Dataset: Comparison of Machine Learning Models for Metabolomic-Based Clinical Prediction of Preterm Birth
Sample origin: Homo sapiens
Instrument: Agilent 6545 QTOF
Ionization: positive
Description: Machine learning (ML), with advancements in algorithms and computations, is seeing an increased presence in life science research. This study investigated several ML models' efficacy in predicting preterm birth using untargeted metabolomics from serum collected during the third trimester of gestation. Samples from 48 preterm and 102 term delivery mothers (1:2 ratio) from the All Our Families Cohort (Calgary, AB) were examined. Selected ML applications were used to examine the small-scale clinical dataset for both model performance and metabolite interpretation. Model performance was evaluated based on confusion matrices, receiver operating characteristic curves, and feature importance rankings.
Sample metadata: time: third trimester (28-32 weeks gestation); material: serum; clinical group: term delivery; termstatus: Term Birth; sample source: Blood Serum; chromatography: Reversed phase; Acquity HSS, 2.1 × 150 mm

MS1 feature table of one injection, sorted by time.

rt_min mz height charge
1.00 220.118 2.7e2 -
1.00 266.123 5.2e2 -
1.00 187.111 4.2e2 -
1.00 248.080 2.9e2 -
1.01 309.128 1.2e3 -
1.01 217.119 1.1e3 -
1.01 70.065 7.2e2 -
1.01 90.055 5.3e2 -
1.01 215.139 5.0e2 -
1.01 216.159 4.2e2 -
1.01 337.145 3.2e2 -
1.01 128.070 8.5e2 -
1.01 213.122 4.2e2 -
1.01 211.068 3.7e2 -
1.01 61.040 2.8e2 -
1.02 134.026 6.1e2 -
1.02 123.092 5.6e2 -
1.02 104.071 5.2e2 -
1.02 247.078 4.0e2 -
1.02 186.149 5.9e2 -
1.02 241.154 5.2e2 -
1.03 102.055 4.4e2 -
1.03 190.107 8.6e2 -
1.03 284.169 8.3e2 -
1.03 194.117 5.1e2 -
1.03 173.042 3.5e2 -
1.03 162.076 3.0e2 -
1.04 202.108 9.9e2 -
1.04 172.040 4.8e2 -
1.04 218.103 4.4e2 -
1.05 131.089 7.0e2 -
1.05 93.055 3.5e2 -
1.05 136.061 3.2e2 -
1.05 140.031 8.2e2 -
1.05 204.087 4.0e2 -
1.05 73.084 2.9e2 -
1.07 188.092 5.0e2 -
1.07 191.053 1.2e3 -
1.08 134.081 7.2e2 -
1.08 133.032 5.1e2 -
1.09 159.028 4.6e2 -
1.10 224.936 6.0e2 -
1.10 174.112 5.1e2 -
1.10 226.934 4.1e2 -
1.10 184.949 3.9e2 -
1.10 347.041 3.6e2 -
1.11 172.956 7.6e2 -
1.11 100.076 6.6e2 -
1.11 133.926 5.3e2 -
1.11 182.951 1.0e3 -
1.11 104.039 9.6e2 -
1.11 112.991 9.4e2 -
1.11 146.081 9.4e2 -
1.11 166.978 5.7e2 -
1.12 223.048 1.0e3 -
1.12 95.504 3.6e2 -
1.12 286.044 5.9e2 -
1.12 108.913 3.6e2 -
1.12 156.538 3.0e2 -
1.13 81.009 8.5e2 -
1.13 302.121 7.1e2 -
1.13 193.997 1.1e3 -
1.13 94.018 5.5e2 -
1.13 143.032 4.3e2 -
1.13 169.989 3.0e2 -
1.14 188.000 1.1e3 -
1.14 149.046 8.7e2 -
1.14 202.060 8.6e2 -
1.14 239.018 3.0e2 -
1.15 114.025 9.1e2 -
1.15 114.966 3.4e2 -
1.15 98.984 8.6e2 -
1.15 77.513 5.4e2 -
1.15 87.019 5.1e2 -
1.15 251.043 3.3e2 -
1.15 213.109 3.0e2 -
1.16 75.010 1.3e3 -
1.16 85.498 9.4e2 -
1.16 137.019 8.0e2 -
1.16 313.080 7.4e2 -
1.16 215.070 6.7e2 -
1.16 147.031 5.8e2 -
1.16 120.015 4.9e2 -
1.16 146.973 4.8e2 -
1.16 161.029 3.9e2 -
1.16 205.048 3.4e2 -
1.16 214.071 3.3e2 -
1.16 129.958 4.3e2 -
1.17 136.048 7.2e2 -
1.17 111.968 3.8e2 -
1.17 289.020 3.8e2 -
1.17 205.068 3.6e2 -
1.17 88.932 3.0e2 -
1.17 157.083 9.7e2 -
1.17 132.004 4.8e2 -
1.18 107.950 3.6e2 -
1.18 89.940 3.6e2 -
1.18 198.989 3.5e2 -
1.18 191.972 9.3e2 -
1.19 244.994 3.9e2 -
1.19 106.943 3.6e2 -
1.19 162.051 9.2e2 -
1.19 88.511 4.9e2 -
1.20 248.080 4.7e2 -
1.20 78.997 4.5e2 -
1.21 196.042 7.0e2 -
1.21 111.020 5.3e2 -
1.21 230.065 3.8e2 -
1.21 247.077 9.1e2 -
1.21 189.125 7.4e2 -
1.21 391.076 5.5e2 -
1.21 235.998 4.8e2 -
1.22 217.068 1.0e3 -
1.22 252.987 6.8e2 -
1.22 315.002 6.5e2 -
1.22 209.089 5.3e2 -
1.22 102.055 5.0e2 -
1.22 112.999 4.8e2 -
1.22 240.999 4.6e2 -
1.22 212.999 4.6e2 -
1.22 467.057 4.4e2 -
1.22 205.067 4.3e2 -
1.22 389.062 3.9e2 -
1.22 224.992 3.3e2 -
1.22 287.650 1.1e3 2
1.22 156.102 1.1e3 -
1.22 143.032 1.0e3 -
1.22 104.053 9.9e2 -
1.22 199.108 9.5e2 -
1.22 216.123 9.5e2 -
1.22 246.206 9.2e2 -
1.22 130.526 8.4e2 -
1.22 125.071 8.4e2 -
1.22 191.019 8.2e2 -
1.22 204.064 7.9e2 -
1.22 200.164 7.9e2 -
1.22 123.116 7.8e2 -
1.22 184.058 7.6e2 -
1.22 100.075 7.5e2 -
1.22 98.059 7.2e2 -
1.22 297.013 7.1e2 -
1.22 122.096 6.8e2 -
1.22 328.222 6.5e2 -
1.22 269.087 6.4e2 -
1.22 323.195 6.4e2 -
1.22 220.118 6.3e2 -
1.22 200.128 5.8e2 -
1.22 268.960 5.7e2 -
1.22 297.180 5.7e2 -
1.22 326.122 5.6e2 -
1.22 110.059 5.6e2 -
1.22 233.982 5.2e2 -
1.22 318.079 5.0e2 -
1.22 390.981 4.8e2 -
1.22 234.169 4.8e2 -
1.22 114.531 4.6e2 -
1.22 146.117 4.2e2 -
1.22 267.058 4.2e2 -
1.22 375.009 4.1e2 -
1.22 98.096 4.1e2 -
1.22 260.043 4.0e2 -
1.22 170.117 4.0e2 -
1.22 259.129 4.0e2 -
1.22 174.080 3.8e2 -
1.22 110.012 3.8e2 -
1.22 282.119 3.7e2 -
1.22 226.045 3.4e2 -
1.22 285.180 3.1e2 -
1.22 205.119 3.0e2 -
1.22 245.150 3.0e2 -
1.22 116.528 2.6e2 -
1.22 268.138 2.5e2 -
1.23 215.175 1.3e3 -
1.23 218.174 1.3e3 -
1.23 269.185 1.2e3 -
1.23 124.076 1.2e3 -
1.23 152.031 1.0e3 -
1.23 334.092 1.0e3 -
1.23 337.146 1.0e3 -
1.23 214.108 9.4e2 -
1.23 215.052 9.4e2 -
1.23 219.017 9.2e2 -
1.23 473.248 9.1e2 1
1.23 159.063 9.1e2 -
1.23 242.138 9.1e2 -
1.23 188.003 8.9e2 -
1.23 152.070 8.8e2 -
1.23 140.040 8.8e2 -
1.23 176.091 8.6e2 -
1.23 186.113 8.5e2 -
1.23 168.063 8.3e2 -
1.23 214.143 8.0e2 -
1.23 215.139 7.8e2 -
1.23 204.124 7.8e2 -
1.23 114.091 7.7e2 -
1.23 196.096 7.7e2 -
1.23 172.096 7.4e2 -
1.23 110.975 6.9e2 -
1.23 148.097 6.8e2 -
1.23 210.111 6.1e2 -
1.23 363.226 6.1e2 -
1.23 225.123 5.8e2 -
1.23 234.133 5.7e2 -
1.23 84.044 5.5e2 -
1.23 293.243 5.4e2 -
1.23 188.092 5.2e2 -
1.23 395.302 5.0e2 -
1.23 218.102 4.8e2 -
1.23 258.108 4.7e2 -
1.23 310.148 4.6e2 -
1.23 227.102 4.5e2 -
1.23 298.176 4.5e2 -
1.23 213.036 4.3e2 -
1.23 227.139 4.3e2 -
1.23 175.114 4.3e2 -
1.23 307.186 4.2e2 -
1.23 127.099 4.2e2 -
1.23 139.075 4.0e2 -
1.23 200.090 4.0e2 -
1.23 323.028 3.9e2 -
1.23 192.123 3.8e2 -
1.23 118.026 3.8e2 -
1.23 173.042 3.7e2 -
1.23 315.190 3.7e2 -
1.23 103.994 3.6e2 -
1.23 323.169 3.5e2 -
1.23 326.243 3.5e2 -
1.23 461.247 3.4e2 -
1.23 108.080 3.4e2 -
1.23 299.160 3.2e2 -
1.23 198.112 1.2e3 -
1.23 186.149 1.2e3 -
1.23 143.117 1.2e3 -
1.23 244.125 1.1e3 -
1.23 153.040 1.0e3 -
1.23 184.095 9.4e2 -
1.23 172.040 8.1e2 -
1.23 224.127 7.3e2 -
1.23 289.089 7.2e2 -
1.23 172.132 7.1e2 -
1.23 170.012 7.0e2 -
1.23 258.132 6.7e2 -
1.23 327.190 6.5e2 -
1.23 128.070 6.4e2 -
1.23 149.011 6.4e2 -
1.23 284.098 6.0e2 -
1.23 241.119 6.0e2 -
1.23 149.080 5.6e2 -
1.23 138.091 5.3e2 -
1.23 208.154 4.9e2 -
1.23 172.169 4.6e2 -
1.23 212.128 4.3e2 -
1.23 226.109 4.3e2 -
1.23 246.134 4.2e2 -
1.23 411.182 3.8e2 -
1.23 102.128 3.7e2 -
1.23 216.096 3.6e2 -
1.23 185.984 3.6e2 -
1.23 214.002 3.5e2 -
1.23 229.974 3.4e2 -
1.23 115.075 3.1e2 -
1.24 217.155 1.3e3 -
1.24 212.089 1.1e3 -
1.24 145.021 9.1e2 -
1.24 214.068 8.8e2 -
1.24 233.033 7.3e2 -
1.24 237.000 6.9e2 -
1.24 217.104 6.8e2 -
1.24 303.030 5.9e2 -
1.24 142.086 5.1e2 -
1.24 365.140 4.7e2 -
1.24 185.164 4.4e2 -
1.24 153.013 4.1e2 -
1.24 287.195 3.5e2 -
1.24 238.143 3.0e2 -
1.24 203.138 8.4e2 -
1.24 305.119 5.9e2 -
1.24 275.109 5.4e2 -
1.24 226.068 5.0e2 -
1.24 157.142 4.9e2 -
1.24 218.138 4.4e2 -
1.24 117.054 4.3e2 -
1.24 232.087 3.6e2 -
1.24 278.645 2.8e2 -
1.24 263.044 2.7e2 -
1.25 320.157 1.1e3 -
1.25 233.099 7.7e2 -
1.25 85.510 7.5e2 -
1.25 154.085 5.5e2 -
1.25 366.114 5.2e2 -
1.25 174.014 3.8e2 -
1.25 317.139 2.9e2 -
1.25 125.528 2.4e2 -
1.26 203.089 1.2e3 -
1.26 291.069 8.7e2 -
1.26 162.018 5.5e2 -
1.26 273.094 4.8e2 -
1.26 242.101 3.5e2 -
1.26 106.943 2.9e2 -
1.26 216.054 2.9e2 -
1.26 240.084 5.9e2 -
1.26 176.065 5.6e2 -
1.26 107.523 4.8e2 -
1.26 215.089 4.0e2 -
1.26 56.964 3.0e2 -
1.27 226.144 5.3e2 -
1.27 128.986 4.8e2 -
1.27 199.058 1.1e3 -
1.27 136.507 3.6e2 -
1.27 333.046 3.5e2 -
1.28 201.073 6.3e2 -
1.28 112.530 5.2e2 -
1.29 176.030 5.0e2 -
1.29 196.973 3.0e2 -
1.31 209.059 3.8e2 -
1.32 238.013 3.2e2 -
1.32 249.027 4.7e2 -
1.32 163.047 3.6e2 -
1.33 154.029 5.1e2 -
1.35 189.007 4.2e2 -
1.35 100.112 3.3e2 -
1.35 293.147 3.6e2 -
1.35 191.022 3.0e2 -
1.36 244.994 1.0e3 -
1.36 112.991 6.2e2 -
1.36 131.929 4.4e2 -
1.36 87.019 4.3e2 -
1.37 115.964 5.1e2 -
1.37 235.048 5.5e2 -
1.37 104.107 3.2e2 -
1.38 178.010 3.9e2 -
1.39 77.513 4.8e2 -
1.39 337.041 3.7e2 -
1.39 100.998 3.3e2 -
1.39 238.013 2.4e2 -
1.40 86.060 4.4e2 -
1.41 127.072 5.0e2 -
1.42 83.020 3.5e2 -
1.42 193.974 5.7e2 -
1.42 111.968 4.7e2 -
1.43 75.010 1.1e3 -
1.44 156.966 3.3e2 -
1.44 154.967 3.0e2 -
1.45 137.019 5.9e2 -
1.45 106.942 5.1e2 -
1.45 213.110 4.2e2 -
1.45 107.966 3.2e2 -
1.45 269.054 9.6e2 -
1.47 94.504 1.2e3 -
1.48 128.070 9.9e2 -
1.48 128.951 1.3e3 -
1.48 191.972 8.0e2 -
1.48 85.498 5.1e2 -
1.48 109.075 5.1e2 -
1.49 63.003 3.5e2 -
1.51 56.964 3.1e2 -
1.52 129.958 5.6e2 -
1.52 943.988 4.6e2 -
1.52 286.044 3.3e2 -
1.52 142.961 3.8e2 -
1.53 131.929 3.7e2 -
1.54 215.053 1.3e3 -
1.54 139.963 5.2e2 -
1.54 130.526 4.0e2 -
1.55 114.966 3.5e2 -
1.55 175.060 3.3e2 -
1.55 91.007 3.2e2 -
1.55 97.969 8.1e2 -
1.56 172.096 8.0e2 -
1.56 88.932 3.8e2 -
1.57 185.079 1.3e3 -
1.57 202.180 7.5e2 -
1.58 213.109 3.3e2 -
1.58 158.154 4.0e2 -
1.58 134.118 4.0e2 -
1.59 149.019 9.5e2 -
1.60 168.063 1.1e3 -
1.60 235.048 7.3e2 -
1.60 198.989 4.5e2 -
1.60 114.966 3.2e2 -
1.61 107.966 4.3e2 -
1.61 156.966 3.2e2 -
1.62 82.021 5.8e2 -
1.62 151.096 3.4e2 -
1.63 213.073 1.1e3 -
1.64 116.070 1.2e3 -
1.64 289.089 6.6e2 -
1.64 63.003 2.8e2 -
1.65 105.935 7.3e2 -
1.66 89.940 5.8e2 -
1.70 155.068 7.5e2 -
1.70 130.526 3.1e2 -
1.71 242.139 3.2e2 -
1.71 114.966 3.0e2 -
1.72 167.057 2.9e2 -
1.72 153.066 3.8e2 -
1.72 141.071 3.1e2 -
1.73 149.019 4.6e2 -
1.73 176.065 2.6e2 -
1.74 196.095 3.6e2 -
